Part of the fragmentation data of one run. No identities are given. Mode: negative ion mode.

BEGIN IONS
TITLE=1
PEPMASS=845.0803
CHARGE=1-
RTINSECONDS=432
60.924 668
301.710 455
368.757 337
701.586 345
701.704 575
845.076 999
END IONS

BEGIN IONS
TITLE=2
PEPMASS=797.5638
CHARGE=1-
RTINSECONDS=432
61.969 141
84.096 122
219.016 483
243.160 150
283.265 999
311.012 167
409.251 146
511.034 138
513.026 149
797.560 523
END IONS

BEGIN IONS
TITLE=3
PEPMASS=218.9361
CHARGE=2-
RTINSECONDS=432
61.987 78
127.869 86
128.870 64
129.866 165
154.992 76
158.893 77
160.842 999
161.857 82
170.987 161
174.989 392
175.037 93
178.992 181
184.876 118
190.993 122
198.982 206
199.001 225
201.835 290
201.879 96
202.887 103
END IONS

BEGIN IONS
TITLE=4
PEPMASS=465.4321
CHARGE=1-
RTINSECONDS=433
96.959 42
146.938 30
189.947 19
219.116 81
440.396 17
465.432 999
END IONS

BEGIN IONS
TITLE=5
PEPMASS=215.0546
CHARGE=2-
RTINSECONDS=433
116.995 24
122.894 60
125.872 999
126.880 82
128.995 28
153.127 41
157.863 313
159.042 43
166.993 87
170.870 31
182.860 137
186.898 44
194.987 148
195.006 37
197.119 23
219.118 79
END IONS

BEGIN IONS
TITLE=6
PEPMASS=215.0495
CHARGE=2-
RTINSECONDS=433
60.742 28
61.987 28
116.995 26
122.894 62
125.872 999
126.881 64
128.995 32
153.128 29
157.863 245
159.043 41
164.997 20
166.992 95
170.871 42
182.860 117
186.898 51
194.987 174
195.007 40
197.118 25
END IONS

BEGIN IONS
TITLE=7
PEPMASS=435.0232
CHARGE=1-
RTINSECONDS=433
141.036 6
215.927 38
215.954 25
244.223 5
327.005 26
347.012 20
354.985 6
374.995 7
394.999 9
415.014 21
435.024 999
END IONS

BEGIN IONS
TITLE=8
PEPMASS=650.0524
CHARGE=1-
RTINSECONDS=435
161.141 33
213.014 144
215.170 145
215.197 386
238.095 36
306.092 40
348.021 41
368.019 40
435.025 120
436.026 134
650.051 999
END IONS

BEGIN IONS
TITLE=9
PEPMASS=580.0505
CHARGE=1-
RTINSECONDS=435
51.911 7
57.037 7
60.925 16
69.001 7
70.095 8
141.041 10
253.982 9
367.035 87
447.907 9
478.452 9
491.045 11
559.040 16
560.047 26
580.051 999
END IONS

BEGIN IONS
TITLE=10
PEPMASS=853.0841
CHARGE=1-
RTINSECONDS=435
60.919 266
60.923 288
98.885 126
139.136 137
277.219 245
452.241 139
516.157 163
590.260 157
702.701 305
762.360 136
853.087 999
END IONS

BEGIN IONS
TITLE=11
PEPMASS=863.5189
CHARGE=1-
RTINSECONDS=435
60.921 526
60.924 829
119.041 370
198.134 444
213.015 999
658.207 480
END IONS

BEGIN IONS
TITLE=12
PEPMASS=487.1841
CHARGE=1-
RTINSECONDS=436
60.920 47
60.923 72
73.040 759
77.099 32
80.053 40
85.040 107
162.839 50
173.057 95
259.107 999
269.217 41
301.115 47
362.037 36
401.981 42
467.008 43
487.184 618
END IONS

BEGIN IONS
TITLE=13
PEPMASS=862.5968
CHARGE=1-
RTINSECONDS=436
213.014 174
215.850 999
349.684 88
363.178 92
389.291 96
401.247 109
649.440 92
END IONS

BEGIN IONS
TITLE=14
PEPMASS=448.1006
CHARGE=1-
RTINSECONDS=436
162.839 76
164.836 999
219.112 33
411.134 20
448.102 356
END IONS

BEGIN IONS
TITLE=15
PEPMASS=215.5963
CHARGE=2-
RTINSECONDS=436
122.894 32
125.873 999
126.880 67
157.863 284
159.043 28
166.993 47
170.870 21
182.860 30
194.988 81
195.006 25
197.119 25
219.104 49
END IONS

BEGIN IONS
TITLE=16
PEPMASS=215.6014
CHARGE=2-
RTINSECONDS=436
61.987 26
122.894 37
125.872 999
126.880 91
128.995 30
153.128 24
157.863 314
159.042 28
166.993 50
170.871 34
182.860 38
194.988 101
195.006 27
197.118 20
219.097 45
END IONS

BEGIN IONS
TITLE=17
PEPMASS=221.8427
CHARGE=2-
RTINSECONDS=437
127.870 13
162.839 545
176.837 37
203.832 11
204.884 11
218.986 12
221.843 999
END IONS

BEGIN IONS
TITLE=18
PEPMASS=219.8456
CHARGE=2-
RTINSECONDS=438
125.872 13
129.866 11
160.842 416
184.876 12
201.835 28
201.880 10
202.887 15
219.846 999
END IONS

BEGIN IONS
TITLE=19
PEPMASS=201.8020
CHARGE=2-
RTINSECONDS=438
141.867 39
159.894 60
164.836 999
166.833 307
201.802 808
219.846 40
END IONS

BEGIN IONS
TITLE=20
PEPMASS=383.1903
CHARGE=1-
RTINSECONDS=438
83.049 112
84.938 81
99.925 485
100.933 197
115.920 163
116.928 999
281.142 38
314.988 60
322.994 83
334.993 49
342.985 48
362.991 114
371.192 51
383.189 834
END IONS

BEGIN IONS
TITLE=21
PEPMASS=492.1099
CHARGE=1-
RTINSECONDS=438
76.942 46
162.839 60
166.866 45
169.105 40
184.876 137
202.842 116
202.887 143
217.867 80
220.853 999
423.810 50
456.134 608
492.115 64
END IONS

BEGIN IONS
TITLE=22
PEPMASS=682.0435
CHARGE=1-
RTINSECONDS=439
60.909 32
60.924 113
61.988 30
143.011 145
160.841 91
213.014 337
239.012 56
301.704 102
374.019 36
403.034 49
453.033 999
523.601 38
650.056 129
682.041 554
END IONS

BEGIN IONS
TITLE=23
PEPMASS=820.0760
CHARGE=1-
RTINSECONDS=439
60.921 235
141.838 137
174.818 182
275.204 310
277.217 241
317.990 182
575.010 157
612.167 160
820.075 999
END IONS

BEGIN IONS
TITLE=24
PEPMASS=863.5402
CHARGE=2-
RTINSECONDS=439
213.013 153
215.200 137
215.977 404
216.004 999
366.891 126
367.017 291
435.020 397
518.960 156
521.830 141
600.573 131
629.041 175
650.051 269
770.869 155
821.182 131
END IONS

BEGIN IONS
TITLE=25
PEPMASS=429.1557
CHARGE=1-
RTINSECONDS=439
144.871 24
161.893 67
162.893 999
216.001 187
216.026 45
260.764 20
283.266 58
341.216 35
348.992 21
367.977 21
388.991 30
408.993 59
429.155 832
END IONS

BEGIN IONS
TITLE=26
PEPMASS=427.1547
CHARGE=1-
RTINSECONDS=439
79.956 52
80.964 83
103.086 25
159.893 155
160.892 967
193.128 35
215.998 296
260.197 29
265.314 27
290.986 28
366.995 25
406.958 66
427.155 999
END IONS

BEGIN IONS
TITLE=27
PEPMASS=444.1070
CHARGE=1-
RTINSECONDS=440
160.842 999
409.137 32
444.107 408
END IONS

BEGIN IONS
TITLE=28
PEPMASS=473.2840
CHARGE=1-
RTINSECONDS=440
57.944 11
99.979 9
144.873 10
155.865 10
160.841 13
162.839 26
171.179 11
205.160 37
217.233 44
217.258 32
457.253 15
473.284 999
END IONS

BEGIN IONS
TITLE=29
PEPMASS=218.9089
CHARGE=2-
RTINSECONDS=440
61.987 33
125.872 30
159.893 22
160.842 999
170.987 37
172.882 22
174.989 106
175.037 32
178.992 58
190.992 37
198.982 42
198.999 67
201.835 42
201.881 21
END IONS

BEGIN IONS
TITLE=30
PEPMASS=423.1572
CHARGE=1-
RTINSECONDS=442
156.894 999
218.166 82
362.988 24
402.986 37
423.157 860
END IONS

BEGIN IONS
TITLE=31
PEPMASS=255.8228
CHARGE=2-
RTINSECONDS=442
219.846 999
END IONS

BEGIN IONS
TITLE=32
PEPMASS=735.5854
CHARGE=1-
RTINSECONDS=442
63.986 220
178.787 231
218.135 999
227.108 428
578.625 243
600.684 250
END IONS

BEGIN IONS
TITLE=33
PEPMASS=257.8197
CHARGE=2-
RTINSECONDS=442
218.110 21
219.846 457
221.842 999
257.820 29
END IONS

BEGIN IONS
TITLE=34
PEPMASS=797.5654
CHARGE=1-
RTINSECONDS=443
86.998 86
216.877 667
248.901 77
275.258 84
283.265 998
513.289 154
656.840 93
797.562 999
END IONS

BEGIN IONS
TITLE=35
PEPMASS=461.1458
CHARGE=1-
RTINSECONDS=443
160.841 35
161.893 50
162.893 723
228.273 29
301.700 53
325.758 32
415.966 33
420.993 86
429.156 999
440.993 136
END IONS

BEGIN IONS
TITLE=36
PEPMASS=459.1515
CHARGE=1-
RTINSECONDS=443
159.894 36
160.892 283
180.853 20
191.108 25
203.769 21
215.771 220
222.851 31
245.091 999
358.989 20
418.996 26
427.156 339
459.151 284
END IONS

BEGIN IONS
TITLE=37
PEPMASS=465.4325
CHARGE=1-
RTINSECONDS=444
79.882 9
88.024 9
96.855 9
96.959 40
146.938 15
190.928 13
211.077 12
211.114 14
216.212 60
216.239 39
361.094 10
376.986 12
465.433 999
END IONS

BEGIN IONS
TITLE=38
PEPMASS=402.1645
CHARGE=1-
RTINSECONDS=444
70.042 40
98.054 35
99.925 651
100.933 82
105.939 36
115.920 120
116.927 140
118.899 621
119.907 81
134.894 88
135.902 329
160.841 85
215.901 396
366.187 423
402.164 999
END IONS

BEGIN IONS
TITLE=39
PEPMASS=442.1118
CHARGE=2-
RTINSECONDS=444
60.926 33
96.959 68
158.846 999
159.894 22
160.843 21
215.040 60
215.067 170
301.658 21
407.143 43
442.111 423
END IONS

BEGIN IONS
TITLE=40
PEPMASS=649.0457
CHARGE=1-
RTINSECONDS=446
65.993 12
132.150 13
150.089 14
213.016 22
215.183 206
347.013 17
367.023 27
387.028 20
435.024 197
580.047 17
587.944 14
629.040 29
649.046 999
END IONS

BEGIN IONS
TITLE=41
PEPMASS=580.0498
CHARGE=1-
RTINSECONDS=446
55.009 7
60.925 16
63.003 7
114.120 9
238.901 10
275.288 8
347.029 10
367.035 80
454.164 8
491.047 14
521.462 13
559.038 24
560.043 14
580.050 999
END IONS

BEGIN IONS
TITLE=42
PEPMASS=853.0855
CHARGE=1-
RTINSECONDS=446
60.921 344
144.884 167
247.829 152
496.740 173
578.191 183
702.678 292
853.091 999
END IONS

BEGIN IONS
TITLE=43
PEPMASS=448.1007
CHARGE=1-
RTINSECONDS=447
162.839 65
164.836 999
411.134 23
448.101 366
END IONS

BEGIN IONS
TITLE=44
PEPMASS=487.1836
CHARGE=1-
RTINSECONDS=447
73.040 700
85.040 51
125.871 41
160.842 59
173.058 94
219.100 176
259.107 999
301.698 52
366.896 40
446.991 41
467.001 59
487.184 623
END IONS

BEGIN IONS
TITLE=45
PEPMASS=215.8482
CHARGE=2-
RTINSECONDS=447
60.833 52
61.987 98
80.916 28
122.893 24
125.872 999
126.880 76
127.870 28
157.862 304
159.042 25
166.991 27
170.871 22
184.859 113
194.987 42
197.119 25
END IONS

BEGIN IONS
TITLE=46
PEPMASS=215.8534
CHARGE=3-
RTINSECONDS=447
60.569 30
61.987 79
76.209 21
125.872 999
126.880 43
127.870 31
157.862 279
163.193 20
170.871 31
172.993 45
184.858 108
219.082 76
END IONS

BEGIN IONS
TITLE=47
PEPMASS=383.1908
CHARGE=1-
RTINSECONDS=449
73.029 42
83.049 109
84.938 99
99.925 476
100.933 151
115.920 203
116.928 966
152.112 39
218.989 232
234.793 33
244.724 34
254.096 37
256.989 38
274.992 50
314.987 57
322.994 63
325.185 47
337.348 56
342.984 51
362.991 112
371.191 88
383.190 999
END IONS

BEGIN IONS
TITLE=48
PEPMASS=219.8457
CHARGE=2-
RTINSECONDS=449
125.873 7
129.867 11
160.842 251
184.877 12
201.835 22
201.881 10
202.887 14
219.846 999
237.856 5
END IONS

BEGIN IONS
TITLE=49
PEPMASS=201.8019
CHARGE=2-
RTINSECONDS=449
141.867 29
159.893 49
164.836 999
166.833 307
201.802 844
215.980 20
219.846 27
END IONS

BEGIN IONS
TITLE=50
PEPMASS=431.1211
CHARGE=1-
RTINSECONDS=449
58.945 38
127.914 37
143.015 44
143.049 51
160.842 58
164.895 220
171.056 68
173.058 443
187.097 37
199.038 769
219.078 168
231.009 48
231.075 999
246.136 39
249.816 43
306.981 47
350.987 39
371.001 68
390.994 131
411.003 179
412.006 41
431.122 148
END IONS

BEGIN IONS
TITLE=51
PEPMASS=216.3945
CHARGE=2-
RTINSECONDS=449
60.569 35
61.987 104
68.995 34
78.918 22
80.916 29
125.872 999
126.881 83
140.900 53
145.026 119
155.887 41
156.895 57
157.863 300
166.993 34
170.871 30
170.887 67
172.992 285
176.997 58
184.858 215
188.998 26
189.016 24
197.004 64
219.074 77
END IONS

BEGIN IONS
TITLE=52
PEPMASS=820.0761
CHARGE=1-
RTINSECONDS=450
60.922 249
60.925 231
76.061 108
131.162 106
281.012 108
701.943 204
820.079 999
END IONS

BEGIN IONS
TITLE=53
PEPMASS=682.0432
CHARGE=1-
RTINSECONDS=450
123.843 44
143.011 206
213.015 398
218.941 164
229.010 54
239.011 68
250.157 40
314.740 40
335.342 40
335.974 41
453.034 999
623.909 47
650.052 104
682.044 489
END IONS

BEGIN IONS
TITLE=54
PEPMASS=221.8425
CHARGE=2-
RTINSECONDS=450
127.870 6
141.868 6
154.992 8
161.894 6
162.839 256
176.837 42
184.876 10
186.873 12
202.888 8
203.832 27
203.875 7
204.884 13
218.926 8
219.846 6
221.843 999
END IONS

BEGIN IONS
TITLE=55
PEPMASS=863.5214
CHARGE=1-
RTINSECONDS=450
213.015 999
250.076 549
301.703 893
435.025 625
482.570 506
761.736 570
END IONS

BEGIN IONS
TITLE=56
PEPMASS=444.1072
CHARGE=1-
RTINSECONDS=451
160.842 999
409.137 41
444.107 369
END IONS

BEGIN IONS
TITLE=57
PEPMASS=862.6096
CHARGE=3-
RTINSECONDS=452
219.001 999
219.027 662
435.019 605
END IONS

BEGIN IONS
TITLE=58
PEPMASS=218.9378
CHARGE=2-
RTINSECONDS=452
60.922 92
61.987 69
127.869 38
128.870 50
129.867 108
132.990 56
142.897 40
154.992 59
158.893 64
160.842 999
170.987 138
174.990 319
175.037 80
178.993 191
179.010 47
184.875 48
190.992 95
198.982 143
199.000 233
201.834 187
201.880 42
202.887 71
END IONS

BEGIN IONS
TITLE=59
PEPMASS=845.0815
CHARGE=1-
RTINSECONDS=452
60.919 959
60.922 882
282.913 467
346.907 442
376.718 492
534.922 489
601.192 487
702.300 955
784.766 531
845.076 999
END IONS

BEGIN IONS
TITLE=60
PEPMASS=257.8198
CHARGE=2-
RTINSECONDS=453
219.846 461
221.843 999
257.820 27
END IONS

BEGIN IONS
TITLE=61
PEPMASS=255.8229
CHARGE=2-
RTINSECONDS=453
217.850 20
219.846 999
END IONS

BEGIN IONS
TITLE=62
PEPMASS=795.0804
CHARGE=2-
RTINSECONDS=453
56.988 315
60.929 730
75.774 310
94.442 392
322.826 373
710.197 999
710.325 448
741.201 343
795.076 928
END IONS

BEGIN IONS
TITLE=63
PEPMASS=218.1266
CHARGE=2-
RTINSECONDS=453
127.870 999
128.878 78
158.846 78
159.860 242
170.987 32
172.868 28
174.990 80
175.038 29
178.993 23
181.897 54
190.991 31
198.982 47
199.000 46
END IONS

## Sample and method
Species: Danio rerio
Acquired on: Thermo Q Exactive HF-X Orbitrap
Material: muscle
Method: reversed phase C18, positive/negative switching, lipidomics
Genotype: tango2 mutant
Time: 4 weeks
Sample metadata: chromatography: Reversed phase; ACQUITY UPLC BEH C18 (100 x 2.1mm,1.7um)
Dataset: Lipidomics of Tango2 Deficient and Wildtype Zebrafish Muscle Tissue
